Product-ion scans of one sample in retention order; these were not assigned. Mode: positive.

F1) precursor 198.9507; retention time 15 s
110.012 <1000>
110.074 <225>
110.972 <347>
111.003 <480>
115.977 <296>
118.145 <347>
137.069 <347>
138.056 <327>
153.052 <500>
155.959 <429>
156.016 <480>
156.984 <561>
157.091 <316>
158.011 <551>
158.088 <184>
159.033 <408>
159.990 <143>
162.059 <327>
166.063 <306>
166.995 <377>
168.018 <337>
179.095 <694>
180.032 <316>
180.077 <184>
185.821 <469>
197.102 <806>

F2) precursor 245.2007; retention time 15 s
95.116 <270>
104.108 <352>
114.111 <443>
132.838 <393>
134.043 <295>
137.064 <492>
152.062 <320>
156.075 <312>
158.120 <361>
179.997 <312>
186.008 <344>
196.786 <320>
199.073 <295>
199.992 <352>
206.042 <697>
207.024 <336>
207.961 <410>
211.009 <320>
217.989 <434>
225.093 <336>
225.758 <565>
227.105 <287>
227.961 <287>
228.033 <328>
228.965 <418>
239.244 <328>
243.107 <1000>
243.182 <328>

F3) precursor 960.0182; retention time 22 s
176.101 <983>
247.120 <850>
262.928 <583>
266.032 <633>
269.108 <817>
287.150 <433>
299.098 <800>
339.096 <383>
399.161 <650>
421.107 <800>
487.979 <767>
513.885 <433>
610.900 <367>
661.255 <650>
694.464 <367>
699.024 <517>
723.061 <616>
732.979 <383>
740.920 <383>
764.951 <383>
770.040 <417>
788.164 <550>
825.955 <567>
827.946 <733>
847.947 <550>
872.954 <450>
923.012 <700>
957.956 <1000>

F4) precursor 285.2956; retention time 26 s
109.107 <545>
128.893 <351>
130.052 <519>
131.080 <416>
131.957 <584>
162.972 <598>
167.088 <701>
179.122 <545>
179.183 <571>
183.106 <519>
188.073 <506>
195.105 <584>
196.074 <519>
196.177 <506>
201.097 <624>
211.020 <831>
222.053 <416>
224.987 <637>
227.087 <611>
228.839 <351>
238.223 <143>
251.996 <455>
267.251 <494>
268.234 <442>
272.163 <637>
283.118 <701>
283.155 <494>
283.178 <1000>

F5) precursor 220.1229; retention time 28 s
106.901 <350>
109.976 <214>
113.055 <340>
120.086 <534>
120.980 <107>
130.066 <485>
132.044 <447>
132.103 <563>
147.094 <359>
154.996 <437>
156.085 <505>
158.055 <417>
161.972 <447>
171.117 <408>
173.130 <1000>
174.113 <485>
174.991 <350>
176.119 <485>
176.844 <146>
185.102 <466>
195.081 <369>
201.015 <379>
201.961 <398>
202.083 <350>
203.043 <281>
204.088 <301>
218.127 <505>

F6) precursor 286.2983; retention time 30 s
121.102 <754>
151.076 <561>
159.023 <824>
161.084 <754>
164.061 <649>
166.081 <561>
168.072 <824>
170.030 <912>
185.092 <807>
189.120 <614>
200.031 <684>
208.880 <1000>
212.958 <754>
214.084 <649>
225.100 <737>
226.068 <649>
233.228 <597>
240.097 <684>
242.087 <737>
251.191 <754>
257.241 <597>
258.245 <649>
266.120 <789>
267.104 <684>
267.198 <772>
270.236 <965>
272.160 <684>
284.143 <789>

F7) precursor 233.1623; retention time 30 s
97.080 <119>
100.931 <178>
103.958 <378>
128.952 <259>
129.959 <370>
133.958 <281>
142.943 <259>
146.043 <304>
151.184 <170>
159.088 <67>
174.991 <200>
185.167 <296>
188.125 <304>
189.022 <348>
191.980 <363>
196.958 <407>
204.176 <289>
211.101 <274>
216.147 <252>
217.052 <193>
217.117 <230>
220.951 <348>
231.083 <1000>
231.169 <281>

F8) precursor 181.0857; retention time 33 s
83.007 <93>
97.968 <465>
114.000 <512>
122.057 <488>
124.050 <1000>
135.077 <361>
135.105 <628>
141.961 <768>
159.973 <488>
162.137 <477>
163.076 <407>
165.054 <523>
169.978 <465>

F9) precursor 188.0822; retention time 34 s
113.964 <253>
115.057 <418>
118.065 <1000>
125.988 <308>
128.947 <396>
128.988 <428>
131.961 <352>
132.101 <440>
141.089 <440>
141.105 <516>
142.062 <549>
143.072 <605>
143.117 <440>
144.076 <516>
144.119 <363>
145.059 <165>
146.065 <330>
147.000 <396>
148.000 <451>
163.936 <132>
167.992 <165>
170.058 <868>

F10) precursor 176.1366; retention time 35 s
98.975 <790>
104.011 <871>
129.017 <580>
130.089 <968>
132.037 <596>
138.121 <1000>
140.106 <758>
141.091 <952>
158.123 <226>
158.962 <806>
159.078 <565>
159.115 <629>
160.077 <952>
160.968 <548>
161.057 <322>
174.032 <693>
174.092 <677>
174.123 <645>

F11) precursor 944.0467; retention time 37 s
146.060 <833>
243.992 <370>
248.134 <685>
266.864 <722>
344.988 <333>
386.884 <741>
386.947 <167>
542.402 <185>
553.906 <685>
561.901 <556>
614.219 <222>
657.882 <630>
679.069 <519>
710.636 <444>
724.769 <500>
726.013 <333>
762.839 <1000>
827.878 <444>
859.822 <370>
860.551 <685>
928.019 <333>

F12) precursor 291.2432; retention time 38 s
86.862 <197>
88.048 <188>
95.071 <166>
104.068 <161>
107.008 <206>
116.107 <229>
123.046 <161>
129.069 <184>
132.057 <273>
139.059 <336>
140.107 <161>
142.119 <215>
143.925 <242>
158.118 <179>
159.075 <184>
159.123 <229>
160.061 <206>
160.134 <1000>
161.132 <157>
161.153 <211>
182.090 <175>
199.857 <220>
202.102 <152>
231.165 <184>
247.091 <206>
249.051 <278>
250.948 <211>
252.992 <144>

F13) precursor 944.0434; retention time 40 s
121.067 <1000>
188.068 <875>
205.098 <937>
437.821 <771>
519.880 <583>
617.914 <437>
664.016 <750>
693.929 <687>
729.938 <479>
746.037 <708>
771.872 <104>
783.701 <646>
787.907 <666>
792.820 <875>
793.593 <208>
850.963 <729>
913.689 <250>

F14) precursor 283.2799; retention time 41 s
103.076 <645>
115.959 <742>
131.005 <581>
135.119 <968>
150.187 <952>
156.083 <709>
173.153 <742>
205.204 <742>
211.111 <790>
216.976 <645>
217.014 <662>
221.031 <613>
222.041 <823>
222.091 <758>
223.202 <823>
232.295 <662>
234.984 <629>
235.097 <887>
237.030 <742>
243.231 <823>
247.167 <790>
247.238 <936>
263.086 <645>
266.925 <758>
267.120 <1000>
269.170 <597>
281.129 <677>
281.169 <774>

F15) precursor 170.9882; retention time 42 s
109.101 <1000>
127.081 <680>

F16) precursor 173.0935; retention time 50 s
79.954 <623>
113.021 <698>
115.042 <887>
116.066 <887>
129.104 <1000>
130.041 <906>
132.007 <679>
134.054 <773>
156.961 <830>
171.007 <208>

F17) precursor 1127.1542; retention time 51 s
122.079 <350>
188.073 <423>
205.098 <1000>
206.097 <171>
210.084 <480>
211.095 <358>
221.084 <203>
265.082 <252>
303.357 <366>
666.603 <244>
672.118 <268>
696.007 <268>
717.955 <195>
751.952 <406>
762.620 <228>
795.798 <163>
829.883 <260>
879.038 <211>
922.011 <740>
923.007 <317>
923.109 <211>
958.714 <431>
968.492 <252>
978.072 <358>
1015.035 <325>
1017.033 <268>
1030.193 <187>
1041.299 <260>

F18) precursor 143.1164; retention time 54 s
98.096 <387>
101.988 <398>
104.007 <409>
113.093 <441>
125.095 <1000>
127.040 <441>
127.087 <462>

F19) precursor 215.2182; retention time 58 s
96.913 <509>
107.088 <930>
155.077 <438>
165.927 <158>
171.982 <947>
172.970 <684>
174.988 <1000>
194.933 <246>
213.086 <895>
213.147 <649>

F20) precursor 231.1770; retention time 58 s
77.950 <253>
85.869 <181>
118.086 <259>
139.066 <145>
146.928 <199>
157.985 <235>
160.978 <108>
161.960 <223>
178.055 <355>
183.114 <367>
184.113 <205>
186.959 <265>
190.963 <241>
190.991 <277>
207.964 <199>
222.955 <265>
229.095 <241>
229.122 <1000>
229.153 <476>

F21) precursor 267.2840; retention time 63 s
109.062 <270>
112.997 <277>
118.064 <277>
119.994 <106>
139.105 <340>
147.886 <64>
155.067 <298>
175.023 <291>
181.921 <369>
185.986 <291>
189.014 <248>
189.079 <376>
192.090 <113>
205.092 <1000>
208.021 <121>
219.021 <319>
221.025 <270>
222.109 <192>
223.202 <347>
265.244 <340>

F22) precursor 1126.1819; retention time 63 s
139.825 <251>
146.075 <198>
188.069 <198>
189.065 <262>
205.100 <1000>
224.133 <118>
227.078 <139>
268.090 <171>
442.869 <128>
475.925 <219>
583.949 <182>
678.934 <177>
748.903 <118>
770.901 <166>
841.803 <305>
844.976 <267>
846.018 <241>
922.014 <658>
922.993 <112>
930.912 <246>
943.975 <128>
974.943 <182>
995.518 <273>
1059.006 <144>
1080.432 <401>
1080.884 <171>
1123.115 <139>
1123.862 <150>

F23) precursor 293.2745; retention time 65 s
85.032 <181>
102.034 <139>
102.090 <93>
116.109 <114>
138.953 <102>
144.891 <87>
149.092 <114>
160.063 <160>
160.134 <1000>
161.136 <352>
161.947 <51>
166.088 <151>
173.051 <54>
188.065 <105>
191.038 <33>
194.120 <93>
238.201 <36>
239.130 <120>
248.984 <117>
251.105 <102>
262.096 <123>
273.214 <96>
274.218 <126>
275.224 <172>
277.121 <130>
291.224 <96>

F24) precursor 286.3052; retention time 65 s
103.086 <875>
143.115 <844>
167.144 <547>
198.994 <563>
222.961 <234>
225.183 <750>
226.071 <469>
227.012 <1000>
229.043 <641>
229.123 <563>
251.077 <563>
266.262 <422>
267.231 <531>
268.253 <453>
269.134 <656>
269.170 <531>

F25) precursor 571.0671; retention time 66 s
212.004 <374>
267.123 <352>
269.039 <396>
293.808 <417>
341.184 <352>
390.973 <483>
417.651 <483>
427.090 <428>
432.929 <626>
442.945 <396>
477.954 <385>
480.080 <231>
492.000 <165>
495.967 <264>
513.033 <461>
526.512 <1000>
527.494 <517>
545.795 <55>

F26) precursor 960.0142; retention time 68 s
314.253 <333>
509.765 <196>
523.962 <196>
552.833 <725>
579.001 <823>
674.942 <706>
676.178 <706>
685.139 <451>
694.002 <510>
708.536 <922>
743.956 <1000>
771.365 <98>
802.057 <667>
802.824 <785>
828.822 <412>
944.849 <196>
955.253 <431>

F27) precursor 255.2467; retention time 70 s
109.101 <557>
115.074 <567>
151.022 <361>
155.171 <330>
195.169 <464>
235.039 <433>
237.219 <464>
239.143 <1000>
251.269 <196>
253.155 <381>

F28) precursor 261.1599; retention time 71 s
121.142 <54>
130.050 <505>
132.102 <1000>
152.036 <237>
181.969 <387>
193.034 <505>
198.110 <581>
200.104 <495>
223.050 <452>
225.990 <344>
229.124 <387>
243.125 <495>
244.112 <721>
246.235 <258>

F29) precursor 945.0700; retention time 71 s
144.061 <833>
265.072 <688>
281.122 <937>
329.345 <104>
431.816 <1000>
507.857 <771>
515.139 <229>
606.950 <500>
632.142 <729>
714.986 <646>
718.764 <750>
720.958 <833>
740.004 <854>
752.802 <688>
769.856 <812>
781.968 <833>
785.500 <688>
805.097 <875>
839.304 <583>
839.512 <646>
867.059 <812>
882.173 <563>
883.852 <646>
922.019 <646>
928.993 <396>

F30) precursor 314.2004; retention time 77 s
119.083 <694>
184.810 <1000>
195.002 <918>
223.014 <633>
241.013 <959>
267.061 <755>
271.047 <510>
279.226 <898>
285.278 <428>

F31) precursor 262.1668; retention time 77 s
111.055 <689>
126.955 <406>
131.991 <757>
132.103 <1000>
141.960 <365>
142.057 <608>
171.948 <446>
176.968 <122>
187.920 <581>
189.139 <297>
198.113 <622>
205.027 <554>
216.849 <581>
218.747 <392>
223.047 <189>
223.955 <446>
224.968 <460>
236.022 <811>
237.029 <460>
242.059 <743>
244.105 <757>
245.000 <527>
245.127 <554>
247.827 <513>
260.106 <487>

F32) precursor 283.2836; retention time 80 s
109.101 <893>
118.926 <766>
121.104 <851>
127.040 <936>
164.985 <808>
175.993 <872>
192.943 <766>
219.209 <808>
220.980 <1000>
222.017 <702>
223.101 <234>
239.151 <808>
244.020 <596>
245.000 <638>
249.185 <893>
251.055 <596>
257.241 <851>
263.887 <553>
265.065 <681>
265.159 <511>
265.250 <744>
269.127 <106>
277.159 <808>
281.062 <681>
281.255 <532>

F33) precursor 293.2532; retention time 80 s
139.041 <149>
142.128 <353>
160.083 <139>
160.133 <1000>
161.139 <217>
177.997 <139>
195.011 <146>
207.060 <34>
223.035 <93>
231.114 <124>
249.157 <133>
273.221 <115>

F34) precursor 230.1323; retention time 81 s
77.982 <307>
100.935 <625>
118.086 <420>
127.962 <568>
128.947 <534>
132.101 <409>
143.999 <545>
145.933 <693>
151.040 <330>
153.979 <182>
168.945 <466>
169.110 <545>
183.113 <1000>
185.154 <534>
186.952 <591>
186.997 <375>
190.961 <511>
200.978 <420>
203.931 <545>
210.046 <409>
213.155 <91>
213.871 <136>
215.197 <477>
228.122 <375>

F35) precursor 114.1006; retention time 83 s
114.055 <345>
114.092 <1000>

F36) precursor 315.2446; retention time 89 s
121.104 <1000>
149.067 <646>
231.171 <812>
239.108 <875>
255.190 <875>
273.102 <438>
295.252 <646>
297.146 <688>
297.239 <646>
299.268 <833>
313.157 <1000>
313.294 <646>

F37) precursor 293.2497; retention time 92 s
84.064 <134>
105.069 <108>
123.047 <171>
131.035 <108>
136.073 <111>
139.039 <131>
140.041 <118>
142.119 <105>
156.107 <111>
160.133 <1000>
160.161 <164>
161.132 <161>
161.969 <56>
176.936 <115>
182.088 <43>
188.027 <118>
205.078 <131>
208.084 <266>
208.935 <56>
217.008 <125>
233.148 <138>
251.891 <131>
277.215 <154>
291.078 <128>

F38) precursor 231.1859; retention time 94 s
116.075 <831>
117.076 <585>
118.084 <708>
120.971 <569>
131.977 <846>
132.102 <1000>
155.112 <569>
158.960 <415>
161.962 <523>
163.050 <569>
167.193 <492>
180.058 <708>
182.975 <631>
183.110 <615>
185.008 <600>
185.165 <708>
186.168 <800>
189.128 <600>
190.961 <708>
194.062 <785>
195.979 <647>
196.060 <477>
196.102 <431>
212.096 <492>
212.787 <862>
215.098 <708>
229.079 <431>
229.155 <523>

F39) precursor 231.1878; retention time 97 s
100.975 <649>
101.123 <561>
105.014 <877>
123.880 <684>
128.986 <894>
130.914 <280>
132.103 <859>
140.980 <859>
146.048 <386>
148.104 <1000>
161.970 <842>
174.000 <438>
185.164 <579>
186.165 <894>
188.893 <859>
203.182 <789>
208.961 <544>
213.161 <649>
222.112 <965>
229.067 <842>
229.088 <719>
229.149 <737>

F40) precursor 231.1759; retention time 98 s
113.968 <643>
118.084 <768>
141.958 <554>
144.961 <983>
146.041 <786>
151.855 <839>
154.978 <554>
165.069 <715>
185.102 <643>
188.019 <643>
189.241 <268>
190.983 <857>
191.137 <589>
191.980 <857>
192.980 <893>
200.950 <911>
207.078 <715>
211.043 <1000>
213.106 <661>
214.159 <929>
225.838 <607>
229.085 <697>
229.159 <715>

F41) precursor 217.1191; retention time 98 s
123.039 <672>
155.112 <639>
157.128 <590>
157.978 <1000>
168.924 <754>
170.981 <705>
173.082 <869>
188.989 <623>
193.021 <901>
199.126 <770>

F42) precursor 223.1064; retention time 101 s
96.951 <616>
121.043 <410>
122.105 <564>
123.077 <782>
132.096 <667>
133.063 <564>
133.079 <590>
136.071 <474>
139.968 <564>
142.960 <462>
148.025 <641>
155.988 <487>
161.107 <513>
164.018 <423>
174.074 <462>
174.996 <462>
182.980 <1000>
184.045 <680>
184.962 <513>
184.997 <500>
189.016 <564>
200.992 <487>
207.057 <552>
209.079 <423>
219.015 <552>
220.984 <500>
221.037 <474>
221.084 <629>

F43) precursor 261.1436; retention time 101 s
112.991 <192>
128.988 <462>
168.978 <558>
187.065 <769>
189.074 <923>
205.092 <980>
238.023 <673>
259.112 <1000>

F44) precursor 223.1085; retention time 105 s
97.103 <822>
120.916 <580>
131.026 <887>
141.965 <468>
144.021 <145>
165.072 <758>
171.130 <887>
175.059 <1000>
180.988 <403>
181.986 <791>
182.975 <580>
191.071 <242>
192.140 <355>
197.039 <662>
207.129 <920>
208.765 <193>

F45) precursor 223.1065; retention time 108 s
110.028 <431>
121.028 <709>
123.119 <681>
131.003 <528>
137.129 <528>
141.959 <486>
143.940 <542>
152.963 <472>
153.964 <403>
163.089 <611>
179.135 <431>
179.855 <347>
182.978 <500>
183.021 <444>
184.983 <361>
188.003 <889>
190.994 <709>
193.084 <375>
200.000 <1000>
205.040 <903>
207.098 <403>
221.028 <583>

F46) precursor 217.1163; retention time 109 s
85.991 <99>
105.069 <306>
130.996 <372>
142.958 <471>
143.074 <298>
144.061 <347>
144.081 <1000>
145.004 <149>
145.082 <537>
153.000 <232>
174.991 <347>
175.996 <339>
177.013 <339>
182.131 <397>
188.931 <141>
195.080 <215>
200.169 <331>
201.111 <248>

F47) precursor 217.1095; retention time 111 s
125.986 <432>
143.074 <375>
143.093 <421>
144.081 <1000>
145.083 <455>
158.120 <386>
158.965 <375>
170.165 <261>
173.156 <841>
174.996 <352>
183.098 <534>
183.851 <375>
184.105 <364>
195.005 <386>
198.186 <478>
199.132 <512>
207.132 <250>
215.097 <580>
215.174 <205>

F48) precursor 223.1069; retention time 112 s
97.972 <432>
105.067 <540>
111.083 <554>
130.050 <608>
133.015 <757>
134.091 <540>
139.968 <757>
141.086 <189>
141.961 <1000>
142.969 <608>
143.935 <675>
161.095 <554>
162.096 <568>
167.072 <514>
177.043 <568>
182.963 <554>
182.986 <527>
183.959 <540>
189.953 <527>
198.055 <500>
206.091 <743>
207.021 <554>
221.085 <703>
221.176 <527>

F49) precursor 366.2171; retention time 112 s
123.046 <600>
164.916 <800>
185.043 <920>
232.153 <1000>
290.729 <360>
306.307 <500>
309.169 <300>
323.160 <680>
361.825 <460>

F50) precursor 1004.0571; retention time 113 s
103.031 <362>
285.177 <262>
405.067 <206>
495.002 <220>
538.849 <227>
566.832 <354>
590.218 <170>
643.042 <170>
757.040 <234>
772.991 <312>
774.475 <347>
790.910 <199>
793.935 <390>
806.907 <255>
817.745 <213>
819.568 <163>
829.808 <170>
829.957 <234>
844.919 <248>
848.927 <340>
857.990 <170>
894.237 <234>
932.079 <284>
943.993 <1000>
944.080 <262>
944.997 <227>
945.982 <184>
949.910 <234>

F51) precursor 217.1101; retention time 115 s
99.043 <241>
128.047 <241>
130.109 <362>
137.956 <129>
144.082 <1000>
145.083 <371>
156.964 <172>
183.091 <448>
193.093 <112>
200.958 <388>
215.086 <405>
215.118 <379>
215.202 <285>

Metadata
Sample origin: Homo sapiens
Mass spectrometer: maXis
Preparation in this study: Moist swabs (50% ethanol), extracted in ethanol-water (1:1); reverse-phase C18 LC, ESI positive, Bruker maXis Impact MS/MS.
Material: skin swab
Method: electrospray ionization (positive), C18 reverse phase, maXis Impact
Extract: ethanol-water (1:1)
Clinical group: healthy
Study: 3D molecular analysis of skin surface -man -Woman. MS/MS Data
